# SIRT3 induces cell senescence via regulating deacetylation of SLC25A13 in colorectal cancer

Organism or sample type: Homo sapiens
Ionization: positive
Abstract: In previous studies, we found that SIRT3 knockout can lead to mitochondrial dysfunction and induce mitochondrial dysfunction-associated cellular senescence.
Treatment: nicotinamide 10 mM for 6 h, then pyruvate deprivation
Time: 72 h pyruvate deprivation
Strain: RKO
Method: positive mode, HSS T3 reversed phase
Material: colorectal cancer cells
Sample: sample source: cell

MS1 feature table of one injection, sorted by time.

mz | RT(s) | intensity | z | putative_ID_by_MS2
115.112 | 123 | 9.6e6 | - |
89.060 | 124 | 1.7e7 | - |
133.031 | 124 | 1.7e7 | - | C5H9O2S+
136.061 | 125 | 2.7e7 | - | C5H6N5+
153.059 | 126 | 1.3e7 | - |
153.053 | 128 | 7.9e6 | - |
287.110 | 128 | 5.6e6 | 1 |
84.081 | 129 | 2.1e7 | - |
148.042 | 129 | 1.5e7 | - | C5H10NO2S+
166.053 | 129 | 1.2e7 | - | Methionine sulfoxide, C5H11NO3S [M+H]+
152.056 | 132 | 6.2e8 | 1 | C5H6N5O+
303.105 | 132 | 3.6e7 | 1 |
325.086 | 132 | 1.6e7 | - |
153.053 | 132 | 1.1e7 | 1 |
627.184 | 132 | 1.0e7 | 1 |
132.076 | 132 | 7.5e6 | - |
150.058 | 133 | 1.8e8 | - | Methionine, C5H11NO2S [M+H]+
133.031 | 133 | 3.9e7 | - | C5H9O2S+
174.038 | 133 | 2.0e7 | 1 |
130.049 | 133 | 9.9e6 | - |
112.050 | 133 | 6.1e6 | 1 |
395.140 | 133 | 5.9e6 | 1 |
301.106 | 134 | 5.6e6 | 1 |
84.081 | 135 | 2.3e7 | - |
133.031 | 135 | 4.7e7 | 1 | C5H9O2S+
204.122 | 135 | 2.2e7 | 1 | C9H18NO4+
84.045 | 135 | 9.0e6 | - |
150.058 | 136 | 2.1e8 | 1 | Methionine, C5H11NO2S [M+H]+
130.049 | 136 | 1.8e7 | - |
151.061 | 136 | 1.2e7 | - |
104.053 | 136 | 8.7e6 | - | C4H10NS+
102.055 | 136 | 5.9e6 | 1 |
81.070 | 136 | 5.3e6 | - |
113.034 | 137 | 1.3e8 | 1 | C4H5N2O2+
148.042 | 140 | 2.0e7 | 1 | C5H10NO2S+
98.984 | 140 | 6.3e6 | - |
325.042 | 140 | 5.7e6 | 1 |
130.049 | 141 | 2.6e7 | - |
127.039 | 142 | 1.2e7 | - | C6H7O3+
84.045 | 142 | 1.2e7 | - |
145.049 | 142 | 9.6e6 | - | C6H9O4+
245.076 | 143 | 1.0e7 | 1 | Pseudouridine, C9H12N2O6 [M+H]+
130.049 | 144 | 3.8e7 | 1 |
99.081 | 144 | 9.6e6 | - |
84.045 | 145 | 1.3e7 | - |
338.100 | 149 | 2.0e7 | 1 |
115.112 | 149 | 9.8e6 | - |
330.071 | 150 | 9.8e6 | 1 |
137.045 | 150 | 2.5e7 | - |
308.090 | 151 | 5.0e8 | 1 |
615.172 | 151 | 1.4e7 | 1 |
84.081 | 155 | 3.0e7 | - |
123.055 | 157 | 4.6e8 | 1 | C6H6N2O [M+H]+
124.058 | 157 | 3.0e7 | 1 |
145.049 | 158 | 9.6e6 | - | C6H9O4+
259.093 | 158 | 6.2e6 | 1 |
115.112 | 160 | 9.6e6 | - |
159.027 | 161 | 1.3e7 | - |
84.081 | 164 | 2.9e7 | - |
348.069 | 164 | 1.3e7 | 1 |
84.081 | 166 | 3.2e7 | - |
159.027 | 167 | 1.3e7 | - |
145.049 | 170 | 9.3e6 | - | C6H9O4+
84.045 | 170 | 9.0e6 | - |
159.027 | 171 | 1.5e7 | - |
130.049 | 172 | 2.0e7 | - |
99.081 | 172 | 9.8e6 | - |
84.081 | 174 | 3.1e7 | - |
89.060 | 174 | 1.6e7 | - |
75.044 | 174 | 8.2e6 | - |
159.027 | 174 | 1.5e7 | - |
81.070 | 174 | 5.4e6 | - |
115.112 | 176 | 1.0e7 | - |
84.081 | 181 | 3.2e7 | - |
159.027 | 182 | 1.7e7 | 1 |
115.112 | 182 | 1.0e7 | - |
295.065 | 182 | 1.6e7 | 1 |
99.080 | 182 | 1.1e7 | - |
137.045 | 183 | 1.1e9 | 1 |
130.049 | 183 | 3.2e7 | 1 |
84.045 | 183 | 9.7e6 | - |
273.083 | 184 | 5.8e7 | 1 |
138.042 | 184 | 1.6e7 | 1 |
137.041 | 185 | 7.8e6 | - |
170.080 | 186 | 6.2e6 | - | C8H11NO3 [M+H]+
145.049 | 187 | 7.2e6 | - | C6H9O4+
115.112 | 188 | 1.0e7 | - |
170.080 | 189 | 1.2e7 | - | C8H11NO3 [M+H]+
145.049 | 191 | 7.9e6 | - | C6H9O4+
81.070 | 191 | 5.7e6 | - |
84.081 | 192 | 2.9e7 | - |
115.112 | 192 | 1.1e7 | - |
99.081 | 192 | 1.0e7 | - |
170.080 | 193 | 1.6e7 | 1 | C8H11NO3 [M+H]+
86.097 | 194 | 1.3e7 | - |
130.049 | 195 | 1.1e7 | - |
115.112 | 197 | 1.1e7 | - |
364.063 | 197 | 7.8e6 | - |
115.112 | 200 | 1.1e7 | - |
101.023 | 201 | 5.6e6 | - |
138.049 | 201 | 5.3e6 | - |
145.049 | 203 | 9.3e6 | - | C6H9O4+
268.139 | 205 | 1.4e7 | - | C11H18N5O3+
115.112 | 205 | 9.5e6 | - |
86.097 | 206 | 1.1e8 | - |
84.081 | 206 | 3.1e7 | - |
137.045 | 207 | 9.1e7 | - |
99.080 | 207 | 1.1e7 | - |
318.118 | 207 | 5.4e6 | 1 |
86.097 | 210 | 1.0e8 | 1 |
84.045 | 210 | 6.9e6 | - |
608.086 | 211 | 2.3e7 | 1 |
113.034 | 211 | 1.2e7 | - | Uracil, C4H4N2O2 [M+H]+
81.070 | 211 | 5.9e6 | - |
89.060 | 212 | 1.8e7 | - |
99.081 | 212 | 1.1e7 | - |
101.023 | 212 | 7.0e6 | 1 |
130.049 | 213 | 7.5e6 | - |
81.070 | 215 | 5.4e6 | - |
113.034 | 216 | 1.5e7 | - |
204.086 | 216 | 8.2e6 | 1 | C8H14NO5+
133.105 | 218 | 2.9e7 | - |
166.072 | 218 | 6.1e6 | - |
166.072 | 221 | 8.5e6 | 1 |
99.081 | 222 | 1.0e7 | - |
282.118 | 222 | 5.4e6 | 1 | C11H16N5O4+
132.101 | 224 | 6.3e8 | 1 | C6H14NO2+
86.097 | 224 | 1.2e8 | 1 |
84.081 | 224 | 2.3e7 | - |
739.180 | 224 | 7.2e6 | 1 |
87.100 | 224 | 7.0e6 | 1 |
113.034 | 228 | 1.5e7 | - |
183.084 | 229 | 8.5e6 | - |
145.049 | 229 | 8.1e6 | - | C6H9O4+
84.045 | 229 | 6.8e6 | - |
307.082 | 230 | 1.4e7 | 2 |
89.060 | 232 | 1.8e7 | - |
115.112 | 232 | 1.1e7 | - |
113.034 | 233 | 1.7e7 | - |
145.049 | 233 | 8.1e6 | - | C6H9O4+
123.044 | 234 | 1.3e7 | 1 |
147.043 | 234 | 6.2e6 | 1 |
182.080 | 235 | 1.4e8 | 1 | Tyrosine, C9H11NO3 [M+H]+
136.075 | 235 | 3.2e7 | 1 | C8H10NO+
165.054 | 235 | 2.6e7 | 1 |
119.049 | 235 | 6.8e6 | 1 |
91.054 | 235 | 5.8e6 | 1 |
123.055 | 237 | 9.2e6 | - |
84.081 | 238 | 3.3e7 | - |
137.045 | 239 | 9.1e6 | - |
145.049 | 244 | 8.1e6 | - | C6H9O4+
84.045 | 245 | 7.3e6 | - |
89.060 | 247 | 1.9e7 | - |
84.081 | 249 | 3.4e7 | - |
113.034 | 251 | 2.8e7 | - | C4H5N2O2+
89.060 | 252 | 1.6e7 | - |
86.060 | 253 | 6.4e6 | - |
145.049 | 257 | 7.7e6 | - | C6H9O4+
150.077 | 261 | 5.4e6 | 1 |
84.081 | 265 | 3.6e7 | - |
99.081 | 265 | 1.1e7 | - |
113.034 | 268 | 6.6e7 | 1 | C4H5N2O2+
267.057 | 268 | 1.1e7 | 1 |
245.076 | 269 | 2.2e7 | 1 |
84.081 | 273 | 3.6e7 | - |
123.055 | 274 | 8.9e6 | - | C6H7N2O+
84.081 | 276 | 3.6e7 | - |
89.060 | 276 | 1.9e7 | - |
145.049 | 278 | 7.4e6 | - | C6H9O4+
99.081 | 283 | 1.2e7 | - |
115.112 | 283 | 1.1e7 | - |
101.096 | 283 | 5.5e6 | - |
166.072 | 293 | 1.7e7 | 1 | C6H8N5O+
89.060 | 299 | 1.6e7 | - |
84.081 | 302 | 3.8e7 | - |
81.070 | 302 | 6.1e6 | - |
89.060 | 303 | 2.0e7 | - |
320.090 | 304 | 5.9e6 | 1 |
145.049 | 308 | 7.7e6 | - | C6H9O4+
267.144 | 314 | 6.2e6 | 1 |
145.049 | 318 | 8.4e6 | - | C6H9O4+
84.081 | 319 | 3.9e7 | - |
89.060 | 320 | 2.0e7 | - |
115.112 | 320 | 1.1e7 | - |
130.049 | 321 | 7.8e6 | - |
84.045 | 321 | 7.5e6 | - |
99.081 | 322 | 1.1e7 | - |
141.958 | 322 | 9.9e6 | 1 |
127.050 | 324 | 7.4e6 | - |
84.081 | 327 | 3.4e7 | - |
145.049 | 330 | 7.0e6 | - | C6H9O4+
84.045 | 330 | 6.4e6 | - |
89.060 | 331 | 1.7e7 | - |
141.958 | 332 | 2.0e7 | 1 |
159.969 | 332 | 1.4e7 | - |
90.948 | 332 | 1.3e7 | - |
113.964 | 332 | 1.2e7 | - |
182.984 | 332 | 1.0e7 | 1 |
136.953 | 332 | 6.1e6 | - |
118.942 | 332 | 6.1e6 | - |
145.049 | 335 | 7.1e6 | - | C6H9O4+
89.060 | 337 | 1.9e7 | - |
127.039 | 338 | 9.8e6 | - | C6H7O3+
145.049 | 338 | 8.4e6 | - | C6H9O4+
84.045 | 338 | 6.8e6 | - |
84.081 | 341 | 3.9e7 | - |
84.081 | 347 | 3.9e7 | - |
99.081 | 347 | 1.2e7 | - |
145.049 | 347 | 7.0e6 | - | C6H9O4+
84.045 | 347 | 6.2e6 | - |
81.070 | 347 | 6.0e6 | - |
84.081 | 350 | 3.8e7 | - |
115.112 | 351 | 1.0e7 | - |
123.055 | 351 | 6.7e6 | - | C6H7N2O+
145.049 | 352 | 6.8e6 | - | C6H9O4+
84.045 | 357 | 6.1e6 | - |
130.049 | 359 | 6.5e6 | - |
307.082 | 360 | 2.9e8 | 2 |
613.157 | 360 | 3.8e7 | 1 |
308.080 | 360 | 2.2e7 | 2 |
89.060 | 360 | 2.2e7 | - |
152.056 | 361 | 6.6e6 | - |
145.049 | 363 | 7.4e6 | - | C6H9O4+
84.081 | 366 | 3.8e7 | - |
145.049 | 369 | 6.4e6 | - | C6H9O4+
99.081 | 370 | 1.2e7 | - |
115.112 | 371 | 1.2e7 | - |
84.081 | 372 | 4.1e7 | - |
84.081 | 376 | 4.2e7 | - |
89.060 | 377 | 2.1e7 | - |
115.112 | 377 | 1.2e7 | - |
145.049 | 379 | 8.9e6 | - | C6H9O4+
159.969 | 380 | 1.2e7 | - |
182.984 | 380 | 1.1e7 | - |
84.081 | 381 | 4.6e7 | - |
130.049 | 383 | 6.2e6 | - |
115.112 | 394 | 1.2e7 | - |
99.081 | 394 | 1.2e7 | - |
101.096 | 394 | 5.6e6 | - |
182.984 | 395 | 6.8e6 | 1 |
84.081 | 396 | 4.8e7 | - |
89.060 | 396 | 2.2e7 | - |
145.049 | 401 | 7.4e6 | - | C6H9O4+
84.081 | 402 | 4.4e7 | - |
152.056 | 403 | 1.7e7 | 1 | C5H6N5O+
284.098 | 403 | 6.9e6 | 1 | C10H14N5O5+
115.112 | 404 | 1.3e7 | - |
141.958 | 407 | 3.6e7 | 1 |
159.969 | 407 | 2.5e7 | 1 |
113.964 | 407 | 2.0e7 | - |
182.984 | 407 | 2.0e7 | 1 |
90.948 | 407 | 1.7e7 | - |
118.942 | 407 | 9.0e6 | - |
136.953 | 407 | 8.4e6 | - |
145.049 | 407 | 6.9e6 | - | C6H9O4+
84.081 | 409 | 5.0e7 | - |
145.049 | 411 | 7.9e6 | - | C6H9O4+
115.112 | 413 | 1.2e7 | - |
193.067 | 418 | 5.7e6 | 2 |
84.081 | 423 | 4.8e7 | - |
89.060 | 424 | 2.2e7 | - |
141.958 | 427 | 2.0e7 | 1 |
159.969 | 427 | 1.3e7 | - |
113.964 | 427 | 1.1e7 | 1 |
182.984 | 427 | 1.1e7 | 1 |
90.948 | 427 | 9.5e6 | - |
145.049 | 427 | 6.6e6 | - | C6H9O4+
84.081 | 436 | 5.0e7 | - |
130.049 | 438 | 7.2e6 | - |
145.049 | 438 | 6.7e6 | - | C6H9O4+
84.081 | 439 | 5.5e7 | 1 |
99.081 | 439 | 1.2e7 | - |
130.050 | 443 | 6.4e6 | - |
145.049 | 443 | 6.3e6 | - | C6H9O4+
89.060 | 444 | 2.3e7 | - |
115.112 | 444 | 1.3e7 | - |
141.958 | 445 | 1.2e7 | 1 |
159.969 | 445 | 7.6e6 | - |
182.984 | 445 | 6.1e6 | 1 |
89.060 | 445 | 2.3e7 | - |
145.049 | 449 | 7.0e6 | - | C6H9O4+
84.081 | 454 | 4.7e7 | - |
81.070 | 454 | 6.5e6 | - |
101.096 | 454 | 6.4e6 | - |
115.112 | 455 | 1.3e7 | - |
84.081 | 461 | 4.6e7 | - | C5H10N+
89.060 | 462 | 2.2e7 | - |
182.984 | 462 | 5.3e6 | - |
75.044 | 464 | 1.3e7 | - |
89.060 | 465 | 2.6e7 | 1 |
84.081 | 467 | 5.6e7 | - | C5H10N+
145.049 | 468 | 6.6e6 | - | C6H9O4+
115.112 | 472 | 1.4e7 | - |
81.070 | 472 | 6.6e6 | - |
99.081 | 473 | 1.3e7 | - |
84.045 | 473 | 6.0e6 | - |
89.060 | 474 | 2.3e7 | - |
130.049 | 475 | 8.9e6 | - |
145.049 | 475 | 6.5e6 | - | C6H9O4+
137.045 | 480 | 5.2e8 | 1 |
284.098 | 480 | 5.2e8 | 1 |
152.056 | 480 | 3.1e8 | 1 | C5H6N5O+
269.087 | 480 | 1.9e8 | 1 | C10H12N4O5 [M+H]+
537.167 | 480 | 8.3e7 | 1 | C20H25N8O10+
552.177 | 480 | 7.2e7 | 1 |
84.081 | 480 | 5.1e7 | - |
224.127 | 480 | 3.4e7 | 1 | C12H18NO3+
268.103 | 480 | 3.2e7 | 1 |
194.117 | 480 | 1.8e7 | 1 |
567.188 | 480 | 1.8e7 | 1 | C20H27N10O10+
380.110 | 480 | 1.2e7 | 1 |
180.087 | 480 | 1.1e7 | 1 |
308.090 | 480 | 1.0e7 | 1 |
348.069 | 480 | 9.3e6 | 1 | C10H15N5O7P+
485.233 | 480 | 8.4e6 | 1 | C20H33N6O8+
138.042 | 480 | 7.7e6 | - |
536.182 | 480 | 6.7e6 | - |
240.093 | 480 | 6.5e6 | 2 |
521.172 | 480 | 6.4e6 | - |
285.094 | 480 | 5.9e6 | - |
270.144 | 480 | 5.6e6 | - |
153.053 | 480 | 5.4e6 | - |
310.175 | 481 | 2.1e7 | 1 |
153.040 | 481 | 6.9e6 | - |
298.113 | 481 | 2.3e7 | 1 |
350.100 | 481 | 2.2e7 | 1 |
271.074 | 481 | 1.0e7 | 1 |
250.092 | 482 | 1.7e7 | 1 | C10H12N5O3+
394.126 | 482 | 1.4e7 | - | C14H24N3O8S+
247.101 | 482 | 7.2e6 | 2 |
434.121 | 482 | 6.6e6 | 1 | C16H24N3O9S+
113.034 | 482 | 5.9e6 | - |
80.050 | 482 | 5.4e6 | - |
283.102 | 482 | 5.4e6 | - |
247.128 | 483 | 2.0e7 | 1 |
380.147 | 483 | 1.3e7 | 1 |
664.169 | 483 | 7.1e6 | 1 |
243.182 | 483 | 7.1e6 | 2 |
121.084 | 484 | 8.3e7 | 1 |
127.050 | 484 | 5.7e6 | - |
166.086 | 485 | 1.6e9 | 1 | C9H12NO2+
120.081 | 485 | 9.8e8 | 1 | C8H10N+
103.054 | 485 | 8.7e7 | 1 |
312.129 | 485 | 1.8e7 | - |
131.049 | 485 | 1.5e7 | 1 |
91.054 | 485 | 1.1e7 | 1 |
256.849 | 485 | 6.1e6 | 3 |
95.049 | 485 | 5.7e6 | - |
302.195 | 486 | 1.5e7 | 1 |
298.127 | 486 | 1.8e7 | 1 |
223.107 | 486 | 7.1e6 | - |
268.117 | 486 | 6.6e6 | - |
447.152 | 487 | 8.5e6 | 1 |
293.189 | 487 | 8.3e6 | 2 |
195.122 | 487 | 5.9e6 | - |
236.094 | 488 | 5.4e6 | - | C9H18NO4S+
296.134 | 488 | 5.3e6 | - |
220.117 | 489 | 4.2e8 | 1 | pantothenic acid, C9H17NO5 [M+H]+
232.153 | 489 | 2.6e7 | 1 | C11H22NO4+
298.095 | 489 | 2.3e7 | 1 | 5'-methylthioadenosine, C11H15N5O3S [M+H]+
242.099 | 489 | 1.9e7 | 1 |
474.171 | 489 | 1.3e7 | 1 |
202.107 | 489 | 1.2e7 | 1 | C9H16NO4+
413.140 | 489 | 7.9e6 | 1 | N6-Threonylcarbamoyladenosine, C15H20N6O8 [M+H]+
229.154 | 489 | 7.5e6 | 1 |
318.164 | 489 | 5.9e6 | 1 | C13H24N3O6+
359.102 | 491 | 1.9e7 | 1 |
294.860 | 491 | 6.7e6 | 3 |
84.081 | 492 | 3.1e7 | - |
231.169 | 492 | 6.2e6 | 1 | ValylIsoleucine, C11H22N2O3 [M+H]+
218.138 | 493 | 1.4e7 | 1 |
300.197 | 493 | 9.4e6 | 2 |
281.112 | 493 | 6.2e6 | - | Asp-Phe, C13H16N2O5 [M+H]+
205.096 | 493 | 2.5e8 | 1 |
188.070 | 493 | 2.2e8 | 1 |
146.060 | 493 | 1.2e7 | 1 |
159.091 | 493 | 8.1e6 | 1 | C10H11N2+
118.065 | 493 | 7.7e6 | 1 | C8H8N+
144.080 | 493 | 6.2e6 | 1 |
261.143 | 494 | 2.3e7 | 1 | gamma-Glutamylleucine, C11H20N2O5 [M+H]+
84.081 | 495 | 3.1e7 | - |
316.211 | 496 | 1.4e7 | 1 | C16H30NO5+
124.087 | 497 | 1.9e7 | - |
246.169 | 498 | 7.1e6 | 1 |
84.081 | 500 | 3.2e7 | - | C5H10N+
279.136 | 502 | 6.7e6 | 1 |
377.144 | 503 | 2.1e7 | 1 | Riboflavin, C17H20N4O6 [M+H]+
227.175 | 503 | 7.5e6 | 1 | C12H23N2O2+
416.226 | 505 | 9.8e6 | 1 |
84.081 | 508 | 3.2e7 | - | C5H10N+
192.068 | 508 | 1.8e7 | 1 | C7H14NO3S+
144.065 | 508 | 9.1e6 | 1 |
252.122 | 509 | 6.4e6 | 1 | C13H18NO4+
235.179 | 509 | 5.4e6 | 1 | C14H23N2O+
340.258 | 510 | 6.6e6 | 1 |
335.104 | 514 | 9.2e6 | 1 | Penicillin G, C16H18N2O4S [M+H]+
84.081 | 515 | 3.2e7 | - |
276.125 | 518 | 6.5e6 | 1 |
84.081 | 520 | 3.1e7 | - | C5H10N+
149.023 | 526 | 1.3e7 | 1 |
